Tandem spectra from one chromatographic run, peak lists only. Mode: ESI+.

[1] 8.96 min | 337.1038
strong (>30%): 125.0925 129.1224 133.0899 177.0078 218.8672 267.0917 279.1255 315.9654 319.2462 319.2924 337.1028
medium (5-30%): 200.8655 295.1729 321.3133

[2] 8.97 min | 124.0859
strong (>30%): 124.0847
medium (5-30%): 97.0654
weak (<5%): 82.9077 90.9273 117.9660 120.1438

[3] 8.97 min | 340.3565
strong (>30%): 340.3570
medium (5-30%): 114.0880 163.0788 180.1717 199.0969 256.9135 301.1455 321.2986 337.8816 338.3403
weak (<5%): 121.1002 270.3176 298.3163

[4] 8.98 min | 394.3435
strong (>30%): 394.3450
medium (5-30%): 107.9613 115.9600 226.9489 235.1438 276.7057 280.8249 313.0352 331.1694 333.1440 354.3127 367.2187 377.3257 378.3304

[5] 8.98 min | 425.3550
strong (>30%): 90.9766 128.9529 162.1333 176.9811 197.0879 226.9459 251.1814 264.1074 278.2489 362.0255 383.3040 395.2354 401.1543 425.3597

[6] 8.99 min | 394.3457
strong (>30%): 394.3465
medium (5-30%): 109.0984 165.2057 168.0362 241.0738 247.0929 291.0544 311.6863 322.2975 323.2547 347.3202 353.6921 355.1367 373.8046

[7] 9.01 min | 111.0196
strong (>30%): 79.9994 86.9399 88.0057 89.0056 92.9978 97.0085 97.9765 98.0092 100.0109 106.0117 109.0199
medium (5-30%): 100.9944 107.0115 111.0173

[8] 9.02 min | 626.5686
strong (>30%): 89.0566 157.1276 283.2594 370.3377 626.5764
medium (5-30%): 107.9697 133.0832 199.1617 300.0360 367.1848 452.4139 527.1981 568.3884 624.4394

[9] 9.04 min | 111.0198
strong (>30%): 79.9923 88.0003 97.0089 100.0059 101.0095 104.9055 106.0129 107.0124 109.0160
medium (5-30%): 98.9668

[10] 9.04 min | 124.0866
strong (>30%): 124.0866
medium (5-30%): 123.0923 123.1589 123.9655 124.0375
weak (<5%): 124.1161

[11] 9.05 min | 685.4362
strong (>30%): 133.0876 144.0757 309.2797 505.8326 685.4431
medium (5-30%): 89.0575 109.1047 113.0690 184.2211 284.8271 295.2206 381.3024 503.3229 651.0920

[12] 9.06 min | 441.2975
strong (>30%): 107.9656 162.9091 171.0052 240.8455 325.8011 326.8080 352.6797 376.1261 394.7657 400.2076 439.2733 441.3017
medium (5-30%): 326.0236 341.7188

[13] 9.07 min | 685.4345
strong (>30%): 190.9007 685.4304
medium (5-30%): 177.1135 278.8133 460.7249 461.3054 466.8085 480.7592 496.2918 616.4716 617.5086 667.5340 682.4711 682.6113

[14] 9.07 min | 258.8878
strong (>30%): 90.9748 125.0925 155.9610 183.0869 184.1807 235.9002 253.9050 257.2644
medium (5-30%): 156.1398 228.8669
weak (<5%): 248.1692

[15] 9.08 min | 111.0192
strong (>30%): 97.0076 106.0138 109.0186
medium (5-30%): 88.0016 98.0120 99.0064 99.0935 100.0138 101.0125 107.0134 109.0799
weak (<5%): 108.9761

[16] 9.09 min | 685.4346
strong (>30%): 685.4349
medium (5-30%): 107.9656 133.1083 168.0415 181.9464 190.9052 216.9217 352.8058 419.0004 496.2567 536.3949 681.4955 683.4379 683.7758

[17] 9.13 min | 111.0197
strong (>30%): 88.0051 97.0095 98.0060 98.9629 100.0129 101.1064 106.0145 109.0217 111.0199
medium (5-30%): 84.9898 99.9542

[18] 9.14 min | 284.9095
strong (>30%): 96.9794 115.9644 147.9916 150.9642 215.8864 230.8650 233.8990 235.8947 245.0753 251.9120 261.9000 263.8849 279.9110
medium (5-30%): 218.8584

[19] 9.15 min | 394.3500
strong (>30%): 226.9493 394.3479
medium (5-30%): 90.9748 109.0985 158.9586 184.8879 188.9025 190.0025 279.1022 313.1975 322.2535 323.2477 351.8552 364.9256

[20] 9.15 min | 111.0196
strong (>30%): 75.0256 88.0016 97.0094 98.0080 98.9590 100.0126 101.0084 106.0121 107.0092 109.0172
medium (5-30%): 74.9327 89.9462 101.9738 102.0220

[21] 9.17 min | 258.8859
strong (>30%): 119.0829 201.0797 217.8831 233.9020 253.9083 257.1274
medium (5-30%): 159.0975

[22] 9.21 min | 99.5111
strong (>30%): 90.5052 97.5028

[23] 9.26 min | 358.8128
strong (>30%): 82.9441 163.0741 164.0785 184.8912 190.9054 242.8523 254.9042 340.3528 356.1008 357.2234
medium (5-30%): 151.0694 267.8983 341.3629 357.2685

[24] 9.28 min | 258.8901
strong (>30%): 90.9749 215.8777 227.1470 241.1110 253.9020 257.1435 257.2104

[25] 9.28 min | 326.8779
strong (>30%): 90.9759 158.9613 210.0637 215.8806 230.8715 235.9009 238.8782 245.8759 263.8882 264.2339 279.9171 285.1597 286.9114 325.2669

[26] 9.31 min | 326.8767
strong (>30%): 90.9747 118.9679 146.9341 158.9631 160.9609 215.8950 230.8773 233.8949 235.8946 261.8934 262.8931 263.8803 279.9097 303.9259

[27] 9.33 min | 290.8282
strong (>30%): 80.9482 82.9440 107.0647 120.9844 184.8885 185.8871 197.0797 204.0875 257.1911 289.2123
medium (5-30%): 243.8506

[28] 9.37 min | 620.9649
strong (>30%): 283.2615 618.9890 620.9597
medium (5-30%): 91.0562 164.1544 166.0909 188.1024 226.9469 284.2627 308.2244 329.7310 427.2971 493.3326 612.9515

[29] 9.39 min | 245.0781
strong (>30%): 245.0771
medium (5-30%): 107.9636 124.0822 172.0598 173.9818 184.8884 198.9850
weak (<5%): 226.1743

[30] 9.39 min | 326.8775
strong (>30%): 158.9616
medium (5-30%): 154.0306 176.8545 177.0846 211.1341 233.9005 243.8818 245.8822 246.8790 261.8916 280.9021 282.8237 284.9079 325.2849

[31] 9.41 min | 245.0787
strong (>30%): 124.0824 245.0817
medium (5-30%): 103.9386 148.1054 152.9986 161.9691 185.8900 186.8915 203.1034 219.1616 221.9280 223.0044
weak (<5%): 124.1029

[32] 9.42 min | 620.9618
strong (>30%): 283.2630 620.9637
medium (5-30%): 99.1173 123.1204 126.0908 133.0832 183.1678 190.8998 203.1374 216.9218 216.9521 287.3427 612.4595 618.9813

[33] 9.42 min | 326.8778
strong (>30%): 90.9753 158.9597 202.8522 215.8865 217.8833 235.9010 245.9010 261.8930 263.8903 279.9234 284.9219 286.9115 287.8990 325.2725

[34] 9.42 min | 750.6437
strong (>30%): 283.2647 446.7008 471.3127 619.4326 750.6435
medium (5-30%): 151.0034 173.1621 177.1190 226.9464 445.7391 446.2849 507.1934 610.7598 711.3831

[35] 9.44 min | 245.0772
strong (>30%): 245.0779
medium (5-30%): 107.9676 115.9622 124.0877 148.0907 175.0295 179.9771 185.8897 188.9898 199.9788

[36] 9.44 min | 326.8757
strong (>30%): 90.9762 158.9695 211.8827 215.8862 230.8574 231.8601 232.8662 243.8920 261.8923 263.9008 279.9024 284.9143 325.1375 325.2004

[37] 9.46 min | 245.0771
strong (>30%): 124.0842 133.9695 163.9659 174.8688 205.1307 223.1135 245.0786
medium (5-30%): 91.9614 107.9633 126.9961 160.9833 199.0910 203.8940

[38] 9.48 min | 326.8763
strong (>30%): 158.9618 190.9023 191.9035 192.8724 205.0883 216.9273 230.8743 233.8927 236.8971 249.8977 261.8937 276.9441 281.8922 325.2776

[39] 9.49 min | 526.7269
strong (>30%): 120.9537 158.9595 177.1108 190.0188 190.8991 208.9142 218.9171 304.8589 369.7988 381.3170 410.8363 446.7169 464.7189 524.3579

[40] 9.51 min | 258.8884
strong (>30%): 90.9775 185.9115 191.0260 253.9145
medium (5-30%): 117.9575 147.9988 190.8996 195.9593 211.9956 235.8946 237.8927 254.8975 257.1751

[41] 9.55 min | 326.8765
strong (>30%): 90.9764 158.9659 184.8935 185.8842 238.8778 261.8994 262.8940 280.9049 282.9110 325.2320 325.2810
medium (5-30%): 220.8656 245.8787 281.8954

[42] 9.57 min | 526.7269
strong (>30%): 97.9902 190.8997 299.0895 524.4129
medium (5-30%): 82.9457 184.8935 191.9030 208.9124 250.8539 284.8075 307.2307 323.1544 410.7475 524.6081

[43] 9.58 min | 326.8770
strong (>30%): 90.9754 97.1029 133.0878 158.9655 202.8596 212.8768 220.8653 226.8805 261.8995 263.2267 263.2622 263.8904 295.6858 325.2759

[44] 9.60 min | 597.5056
strong (>30%): 283.2630 597.5056
medium (5-30%): 89.0622 110.1017 158.9661 280.8920 284.2639 289.1632 360.0807 362.9421 377.2607 486.3158 487.6846 510.2557

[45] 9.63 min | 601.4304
strong (>30%): 283.2636 598.5012 599.4966 601.4341
medium (5-30%): 221.2292 241.2867 284.8069 305.3172 307.9490 309.0978 336.9323 370.3111 597.8861 599.4551

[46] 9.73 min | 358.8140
strong (>30%): 190.9020
medium (5-30%): 108.0813 111.0613 191.9009 242.8552 269.0839 288.0675 339.2319

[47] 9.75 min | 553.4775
strong (>30%): 553.4789
medium (5-30%): 121.9528 184.8882 216.9214 240.9194 333.1805 352.8027 367.7867 385.9242 438.8065 508.5652 529.0070 537.0207 550.6420

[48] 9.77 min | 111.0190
strong (>30%): 86.9398 91.9635 99.9522 100.0138

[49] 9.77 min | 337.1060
strong (>30%): 127.1442 337.1041
medium (5-30%): 89.0584 132.9866 168.0336 177.0658 184.8882 237.2185 265.1715 270.9587 289.8820

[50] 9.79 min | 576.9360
strong (>30%): 158.9619 283.2632 284.2670 284.8203 285.0854 338.1047 576.9282
medium (5-30%): 133.0826 190.9160 216.9230 320.2448 342.7815 509.2990 574.5382

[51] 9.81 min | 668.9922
strong (>30%): 226.9538 283.2621 284.2674 666.5165 668.9953
medium (5-30%): 115.0755 123.1170 336.9251 400.2791 430.8951 481.2672 554.4360 666.1220 666.6865

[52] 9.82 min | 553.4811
strong (>30%): 553.4765
medium (5-30%): 133.0875 172.1170 186.8913 190.8996 283.2624 298.3440 303.2262 382.8101 384.7574 463.0619 538.0532 551.0146 551.6245

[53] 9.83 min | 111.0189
strong (>30%): 88.0051 89.0038 98.0058 100.0096 102.1422 106.0113 107.0131

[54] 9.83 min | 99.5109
strong (>30%): 97.0085 99.5112

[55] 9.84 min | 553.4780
strong (>30%): 553.4764
medium (5-30%): 147.0133 173.9917 216.9232 226.9665 254.2371 284.9070 352.7945 361.0082 439.9433 509.5448 528.0080 550.6495 551.5502

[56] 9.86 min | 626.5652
strong (>30%): 283.2628 370.3294 626.5629
medium (5-30%): 133.0848 151.1443 182.0922 226.9482 229.1879 277.1349 284.2671 344.2541 352.9022 564.3124 624.6702

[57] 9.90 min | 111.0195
strong (>30%): 84.9916 89.0040 100.0158 101.0064 109.0154
medium (5-30%): 92.0074 92.0493

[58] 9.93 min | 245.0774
strong (>30%): 124.0858 245.0763
medium (5-30%): 93.9568 124.1447 137.1173 161.9687 167.1352 185.1043 198.0266
weak (<5%): 164.1213

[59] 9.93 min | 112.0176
strong (>30%): 89.0001 97.0086 98.0052 100.0077 101.0122 107.0132 109.0166 110.0144
medium (5-30%): 97.1104 108.9426 110.0764

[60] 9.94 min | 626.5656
strong (>30%): 200.9596 226.9506 283.2618 283.3055 284.2667 284.3123 293.1572 330.2328 363.0208 370.3260 421.9223 494.8128 611.4363 626.5726

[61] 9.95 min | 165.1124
strong (>30%): 107.0626 109.0735 116.9505 117.9574 118.9633 120.9580 124.0873 124.1027 125.9854 143.9968 148.0822 149.0867 152.9540 165.1116

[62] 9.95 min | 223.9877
strong (>30%): 102.9456 114.9544 140.9975 143.9605 155.9733 158.9694 161.9700 177.0554 182.9630 184.9836 200.9720 202.9953
medium (5-30%): 115.9660 149.0211

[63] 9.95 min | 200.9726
strong (>30%): 114.9581 116.9684 124.9524 137.9731 141.1011 143.0014 149.9545 155.9749 159.9487 161.9701 165.0038 177.0393 183.9567 200.9712

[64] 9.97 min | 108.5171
strong (>30%): 87.0036 96.0088 98.0122
medium (5-30%): 87.9494 88.0038 89.0049 90.9471 92.9519 97.0098 100.0165 105.0074 105.0950 106.0162 107.0160

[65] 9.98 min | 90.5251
strong (>30%): 79.0169 88.0225
medium (5-30%): 79.9870 87.0031 88.9994 89.0228

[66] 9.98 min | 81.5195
strong (>30%): 79.0169
medium (5-30%): 75.9238 79.1040
weak (<5%): 79.0527

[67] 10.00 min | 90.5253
strong (>30%): 79.0164 87.0047 88.0225
medium (5-30%): 81.0215 87.9978 88.0892 88.1023 89.0176
weak (<5%): 79.0721

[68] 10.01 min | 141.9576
strong (>30%): 111.0403 113.9623 118.9636 131.9740
medium (5-30%): 90.9445 97.9720 109.0051 118.0071 120.0089 128.9363 130.0072 133.9721 139.9911 141.9548

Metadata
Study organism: Homo sapiens
Instrument: maXis
Preparation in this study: Products extracted in 50:50 ethanol/water, dried, resuspended with internal standards (fluconazole, amitriptyline); UPLC C18 column, maXis Q-TOF, positive ESI, data-dependent MS/MS, m/z 80-2000.
Study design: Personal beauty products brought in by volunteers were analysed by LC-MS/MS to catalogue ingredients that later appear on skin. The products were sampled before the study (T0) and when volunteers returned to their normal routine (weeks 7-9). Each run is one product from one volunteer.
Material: personal beauty product
Method: UPLC-Q-TOF maXis positive mode
Title: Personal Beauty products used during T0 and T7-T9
